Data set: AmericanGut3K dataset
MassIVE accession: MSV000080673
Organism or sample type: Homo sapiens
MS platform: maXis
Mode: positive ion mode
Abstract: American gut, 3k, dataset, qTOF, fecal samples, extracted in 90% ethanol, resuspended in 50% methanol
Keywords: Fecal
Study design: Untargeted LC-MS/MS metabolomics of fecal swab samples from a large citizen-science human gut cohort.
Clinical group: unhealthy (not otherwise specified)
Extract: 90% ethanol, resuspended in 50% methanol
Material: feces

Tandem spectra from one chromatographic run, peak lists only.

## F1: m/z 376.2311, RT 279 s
105.075 : 78, 109.098 : 111, 121.100 : 562, 161.132 : 478, 179.143 : 338, 239.162 : 511, 299.185 : 999, 300.190 : 185
335.887 : 95, 361.292 : 138

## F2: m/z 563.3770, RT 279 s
111.086 : 27, 201.123 : 30, 217.108 : 45, 276.159 : 37, 387.174 : 28, 490.107 : 28, 532.286 : 30, 552.009 : 31
561.314 : 105, 563.373 : 999

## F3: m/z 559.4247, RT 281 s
117.091 : 590, 119.094 : 203, 175.131 : 373, 233.173 : 635, 251.184 : 248, 291.215 : 324, 541.394 : 999, 542.396 : 266
557.325 : 297, 559.422 : 590

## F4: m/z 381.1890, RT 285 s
81.069 : 115, 121.102 : 105, 122.105 : 146, 161.134 : 133, 254.176 : 141, 261.144 : 175, 321.138 : 107, 321.166 : 188
363.301 : 178, 381.185 : 999

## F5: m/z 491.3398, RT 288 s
104.056 : 104, 130.079 : 116, 135.118 : 150, 149.099 : 300, 165.088 : 226, 347.237 : 116, 423.791 : 107, 467.158 : 162
473.329 : 122, 489.303 : 999

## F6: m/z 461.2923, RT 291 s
119.086 : 111, 147.116 : 999, 148.120 : 100, 161.133 : 106, 207.146 : 145, 269.188 : 92, 327.193 : 106, 385.220 : 97
387.200 : 403, 398.110 : 88

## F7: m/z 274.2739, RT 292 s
99.113 : 49, 106.086 : 52, 113.954 : 62, 124.091 : 49, 141.068 : 58, 147.114 : 52, 159.119 : 91, 159.159 : 59
177.088 : 78, 274.271 : 999

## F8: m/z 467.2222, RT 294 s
135.119 : 79, 147.115 : 271, 228.142 : 61, 341.265 : 59, 347.182 : 141, 391.147 : 89, 407.210 : 96, 408.209 : 66
409.153 : 97, 467.224 : 999

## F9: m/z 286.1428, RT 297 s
85.064 : 74, 135.044 : 125, 143.047 : 106, 171.044 : 119, 174.054 : 53, 201.056 : 459, 202.058 : 55, 251.118 : 39
263.131 : 51, 286.141 : 999

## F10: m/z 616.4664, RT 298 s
227.923 : 416, 243.942 : 563, 245.936 : 999, 246.921 : 636, 247.933 : 430, 254.923 : 480, 269.934 : 513, 393.970 : 524
455.987 : 444, 616.458 : 541

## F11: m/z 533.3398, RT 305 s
98.984 : 999, 116.992 : 78, 173.133 : 138, 199.127 : 75, 231.172 : 127, 233.152 : 68, 267.175 : 167, 269.172 : 63
411.242 : 63, 531.323 : 81

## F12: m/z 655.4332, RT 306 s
98.984 : 129, 147.115 : 122, 307.239 : 132, 325.251 : 440, 353.248 : 180, 371.258 : 999, 372.263 : 261, 389.267 : 533
390.268 : 119, 655.436 : 137

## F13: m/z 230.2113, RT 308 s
142.079 : 36, 155.974 : 32, 184.208 : 176, 199.168 : 49, 202.218 : 550, 203.129 : 54, 209.975 : 40, 212.198 : 228
213.241 : 51, 230.209 : 999

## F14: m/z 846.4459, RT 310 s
106.090 : 57, 119.084 : 708, 120.087 : 89, 135.081 : 314, 281.134 : 137, 415.210 : 999, 416.214 : 323, 432.238 : 304
433.236 : 73, 437.192 : 224

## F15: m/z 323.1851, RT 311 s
96.086 : 45, 102.056 : 40, 108.089 : 37, 111.081 : 47, 171.139 : 35, 223.082 : 43, 263.163 : 75, 285.230 : 47
304.294 : 35, 323.183 : 999

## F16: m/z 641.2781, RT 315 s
199.144 : 101, 200.148 : 74, 259.161 : 48, 519.260 : 50, 521.238 : 74, 579.281 : 74, 581.260 : 166, 582.261 : 46
639.299 : 487, 641.278 : 999

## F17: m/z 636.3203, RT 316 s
183.115 : 214, 199.147 : 999, 239.178 : 277, 257.191 : 395, 259.172 : 304, 497.275 : 274, 519.256 : 269, 558.301 : 257
559.283 : 554, 579.283 : 360

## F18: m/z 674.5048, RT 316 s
95.085 : 189, 117.089 : 999, 133.106 : 154, 147.114 : 159, 175.134 : 472, 177.120 : 253, 233.171 : 244, 357.155 : 154
657.497 : 261, 674.500 : 875

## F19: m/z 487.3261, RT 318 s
119.083 : 231, 133.100 : 102, 165.090 : 173, 187.149 : 146, 233.181 : 102, 413.247 : 118, 419.181 : 106, 426.138 : 126
444.146 : 219, 487.327 : 999

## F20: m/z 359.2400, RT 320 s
110.106 : 82, 161.130 : 86, 165.096 : 65, 211.151 : 86, 223.167 : 67, 261.182 : 71, 338.279 : 96, 357.143 : 320
357.274 : 257, 359.241 : 999

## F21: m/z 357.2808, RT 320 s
147.119 : 97, 161.131 : 87, 175.148 : 84, 195.140 : 79, 243.210 : 101, 247.174 : 80, 275.205 : 76, 332.198 : 99
339.268 : 114, 357.279 : 999

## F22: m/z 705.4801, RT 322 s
159.118 : 184, 225.160 : 110, 261.185 : 156, 337.250 : 160, 339.269 : 151, 355.265 : 384, 357.280 : 999, 358.281 : 338
373.271 : 410, 375.284 : 142

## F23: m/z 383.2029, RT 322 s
125.098 : 199, 127.113 : 100, 207.101 : 128, 215.168 : 121, 245.139 : 93, 294.239 : 109, 351.027 : 128, 354.881 : 87
381.248 : 106, 383.204 : 999

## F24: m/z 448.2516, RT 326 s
132.014 : 191, 223.149 : 136, 249.184 : 130, 384.105 : 160, 388.219 : 163, 421.134 : 351, 437.194 : 234, 442.189 : 234
444.151 : 342, 448.246 : 999

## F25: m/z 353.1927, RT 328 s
91.055 : 309, 164.146 : 161, 231.133 : 177, 233.149 : 181, 238.262 : 168, 293.175 : 253, 313.187 : 296, 331.194 : 453
351.181 : 155, 353.193 : 999

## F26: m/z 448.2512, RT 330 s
109.101 : 86, 132.012 : 191, 243.157 : 96, 383.165 : 74, 402.248 : 110, 419.177 : 166, 426.144 : 123, 437.190 : 138
444.152 : 126, 448.251 : 999

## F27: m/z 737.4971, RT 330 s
297.183 : 65, 371.158 : 55, 387.146 : 53, 418.288 : 49, 509.611 : 44, 599.349 : 75, 697.305 : 48, 734.403 : 55
735.402 : 53, 737.504 : 999

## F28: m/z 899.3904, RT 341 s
131.070 : 91, 147.114 : 83, 180.087 : 78, 476.217 : 68, 599.280 : 71, 818.376 : 66, 837.396 : 174, 839.365 : 151
897.404 : 408, 899.395 : 999

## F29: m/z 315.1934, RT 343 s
107.049 : 69, 135.104 : 38, 161.099 : 49, 193.120 : 88, 267.244 : 71, 279.231 : 66, 297.227 : 44, 298.218 : 73
313.231 : 223, 315.196 : 999

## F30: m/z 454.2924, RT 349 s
85.104 : 203, 89.058 : 396, 175.074 : 198, 313.276 : 999, 314.283 : 264, 373.211 : 284, 383.162 : 198, 392.219 : 228
393.233 : 614, 449.157 : 213

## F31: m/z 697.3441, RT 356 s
397.230 : 100, 457.257 : 107, 515.286 : 86, 517.276 : 123, 575.323 : 82, 577.302 : 100, 635.334 : 125, 637.321 : 195
695.358 : 539, 697.341 : 999

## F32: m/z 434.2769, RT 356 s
107.089 : 72, 121.101 : 236, 124.997 : 53, 177.163 : 999, 178.169 : 163, 235.201 : 54, 297.210 : 258, 317.212 : 66
357.225 : 355, 358.229 : 129

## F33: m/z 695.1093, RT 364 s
89.059 : 704, 133.084 : 553, 255.211 : 707, 315.235 : 415, 577.305 : 473, 615.338 : 866, 616.345 : 443, 637.321 : 999
638.324 : 391, 695.107 : 443

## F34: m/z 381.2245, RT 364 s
82.948 : 66, 89.011 : 61, 193.197 : 61, 321.204 : 198, 322.203 : 143, 334.347 : 63, 342.078 : 68, 359.225 : 107
379.299 : 86, 381.222 : 999

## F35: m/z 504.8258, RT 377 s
85.100 : 430, 89.059 : 999, 121.065 : 587, 133.085 : 640, 177.109 : 470, 291.234 : 263, 430.758 : 267, 433.238 : 395
433.747 : 364, 496.307 : 404

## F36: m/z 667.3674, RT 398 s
325.272 : 63, 487.299 : 81, 547.328 : 200, 548.322 : 120, 605.367 : 77, 607.347 : 298, 608.343 : 205, 664.466 : 89
665.385 : 295, 667.368 : 999

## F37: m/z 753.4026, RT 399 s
453.301 : 55, 513.317 : 126, 573.342 : 93, 633.363 : 158, 691.409 : 77, 693.378 : 161, 694.387 : 69, 751.422 : 283
751.506 : 80, 753.405 : 999

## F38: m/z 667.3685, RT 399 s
133.085 : 83, 147.121 : 73, 487.304 : 141, 547.332 : 132, 607.344 : 196, 609.347 : 74, 663.450 : 69, 664.470 : 75
665.388 : 171, 667.363 : 999

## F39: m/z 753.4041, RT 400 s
513.316 : 186, 573.334 : 151, 633.365 : 173, 634.366 : 109, 693.380 : 215, 694.381 : 141, 750.500 : 90, 751.424 : 237
751.524 : 144, 753.404 : 999

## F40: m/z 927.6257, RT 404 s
685.387 : 58, 745.410 : 93, 805.440 : 70, 865.454 : 63, 866.464 : 67, 923.503 : 150, 923.674 : 80, 924.495 : 138
925.470 : 491, 927.627 : 999

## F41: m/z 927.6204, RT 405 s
685.403 : 58, 805.432 : 56, 863.487 : 68, 865.451 : 74, 923.488 : 87, 923.668 : 112, 924.509 : 112, 924.678 : 81
925.478 : 483, 927.624 : 999

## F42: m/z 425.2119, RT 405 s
85.098 : 61, 114.025 : 53, 149.132 : 51, 179.183 : 56, 260.256 : 61, 302.177 : 53, 305.254 : 67, 324.337 : 61
365.202 : 135, 425.215 : 999

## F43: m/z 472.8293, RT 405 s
89.060 : 999, 99.118 : 244, 133.085 : 737, 144.075 : 254, 210.117 : 228, 221.137 : 265, 232.128 : 342, 363.180 : 213
373.217 : 254, 464.311 : 257

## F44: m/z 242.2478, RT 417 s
85.099 : 50, 91.883 : 21, 99.112 : 17, 127.145 : 29, 177.960 : 15, 179.180 : 18, 185.800 : 21, 191.001 : 13
213.011 : 19, 242.250 : 999

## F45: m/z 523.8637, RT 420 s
89.059 : 715, 133.084 : 999, 188.094 : 343, 265.166 : 386, 330.242 : 362, 403.277 : 941, 417.243 : 661, 463.305 : 492
515.352 : 690, 521.309 : 386

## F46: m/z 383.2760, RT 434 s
119.087 : 105, 135.114 : 79, 149.135 : 84, 194.109 : 95, 205.201 : 169, 207.762 : 148, 323.301 : 74, 368.085 : 108
381.348 : 69, 383.282 : 999

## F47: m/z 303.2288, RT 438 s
81.035 : 173, 95.050 : 103, 97.099 : 96, 105.071 : 93, 109.103 : 140, 111.078 : 82, 147.119 : 86, 176.091 : 91
301.252 : 98, 303.226 : 999

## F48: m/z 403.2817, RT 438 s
182.913 : 73, 206.964 : 56, 209.027 : 52, 211.202 : 60, 239.243 : 51, 245.096 : 52, 294.125 : 64, 336.154 : 56
363.164 : 101, 403.283 : 999

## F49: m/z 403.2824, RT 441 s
159.994 : 63, 171.136 : 135, 175.102 : 66, 285.253 : 66, 337.202 : 87, 363.152 : 103, 371.802 : 106, 378.210 : 66
401.218 : 82, 403.280 : 999

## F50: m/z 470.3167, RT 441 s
89.061 : 999, 97.106 : 361, 133.088 : 546, 155.097 : 330, 177.110 : 515, 188.072 : 353, 203.196 : 353, 283.262 : 822
467.799 : 699, 468.308 : 400

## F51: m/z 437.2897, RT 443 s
89.061 : 118, 98.984 : 712, 100.990 : 88, 116.998 : 86, 283.262 : 174, 317.247 : 115, 377.267 : 226, 378.275 : 109
435.312 : 82, 437.286 : 999

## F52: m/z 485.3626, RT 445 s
89.057 : 49, 175.139 : 54, 263.204 : 52, 305.006 : 57, 366.314 : 52, 371.219 : 49, 387.008 : 56, 483.362 : 88
483.405 : 177, 485.358 : 999

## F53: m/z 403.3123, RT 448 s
120.080 : 450, 121.085 : 63, 131.048 : 63, 166.086 : 144, 179.187 : 68, 195.125 : 91, 283.265 : 999, 284.266 : 131
363.160 : 100, 401.284 : 68

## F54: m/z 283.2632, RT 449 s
85.099 : 46, 111.084 : 53, 114.094 : 44, 141.959 : 73, 151.004 : 73, 167.143 : 40, 221.219 : 53, 242.248 : 50
264.265 : 42, 283.265 : 999

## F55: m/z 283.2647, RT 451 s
86.104 : 41, 97.101 : 76, 133.088 : 48, 150.135 : 32, 177.165 : 32, 203.881 : 28, 212.205 : 57, 231.899 : 31
266.261 : 29, 283.264 : 999

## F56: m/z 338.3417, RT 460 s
83.085 : 114, 85.061 : 104, 97.100 : 180, 102.092 : 104, 109.097 : 104, 124.110 : 124, 125.024 : 93, 177.163 : 152
336.301 : 183, 338.344 : 999

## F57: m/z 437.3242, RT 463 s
85.101 : 163, 98.984 : 999, 116.995 : 140, 137.111 : 43, 257.859 : 43, 293.238 : 41, 335.183 : 43, 377.266 : 48
390.284 : 45, 437.324 : 899

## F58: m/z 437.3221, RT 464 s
85.102 : 44, 95.085 : 45, 98.984 : 999, 116.992 : 47, 267.178 : 50, 437.324 : 306

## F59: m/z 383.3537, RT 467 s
109.099 : 999, 125.134 : 56, 127.112 : 217, 174.189 : 76, 239.237 : 84, 265.264 : 61, 338.344 : 334, 365.337 : 87
381.177 : 58, 381.296 : 158

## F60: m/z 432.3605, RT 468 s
98.985 : 506, 150.067 : 111, 151.075 : 228, 152.080 : 77, 175.075 : 88, 191.108 : 130, 192.108 : 52, 414.350 : 999
415.352 : 225, 432.361 : 98
